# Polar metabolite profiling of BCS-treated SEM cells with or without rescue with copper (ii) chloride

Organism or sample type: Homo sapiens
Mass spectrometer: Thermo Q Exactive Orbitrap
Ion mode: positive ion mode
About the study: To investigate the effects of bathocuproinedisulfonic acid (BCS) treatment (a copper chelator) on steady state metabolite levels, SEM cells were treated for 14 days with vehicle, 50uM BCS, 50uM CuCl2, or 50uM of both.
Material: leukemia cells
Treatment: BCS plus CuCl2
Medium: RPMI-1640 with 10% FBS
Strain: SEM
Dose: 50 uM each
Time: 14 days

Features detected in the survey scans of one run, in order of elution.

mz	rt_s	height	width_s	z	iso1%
103.500	311	4.3e5	54	-	-
118.065	311	2.7e5	16	-	-
176.107	311	2.1e5	7	-	-
809.893	311	1.4e5	16	-	-
114.073	311	1.2e5	22	-	-
116.143	311	1.1e5	58	-	-
213.123	311	8.9e4	17	-	-
127.098	311	6.4e4	12	-	-
442.036	312	1.6e5	130	-	-
362.973	312	1.4e5	77	-	-
125.096	312	7.5e4	19	-	-
73.065	312	7.3e4	20	-	-
140.079	314	3.2e5	19	-	-
380.983	315	2.1e5	108	-	-
409.949	315	2.1e5	9	-	-
172.170	315	1.1e5	38	-	-
177.055	316	1.0e5	9	-	-
142.086	316	9.3e4	16	-	-
216.196	316	7.1e4	13	-	-
228.243	318	1.0e5	20	-	-
137.071	319	1.4e5	20	-	-
234.097	319	9.9e4	23	-	-
174.089	321	1.0e5	7	-	-
201.123	321	1.0e5	13	-	-
301.088	321	9.5e4	12	-	-
232.081	321	7.3e4	10	-	-
155.081	322	3.8e5	19	-	-
664.455	322	1.0e5	15	-	-
170.118	322	8.8e4	10	-	-
87.104	322	8.2e4	10	-	-
202.493	322	6.9e4	32	-	-
418.125	324	2.7e5	41	-	-
111.055	324	2.3e5	16	-	-
144.102	324	1.9e5	22	-	-
198.087	324	1.4e5	68	-	-
778.965	324	1.1e5	36	-	-
228.232	324	1.0e5	10	-	-
121.028	324	9.3e4	100	-	-
320.999	324	8.9e4	68	-	-
293.195	324	7.7e4	50	-	-
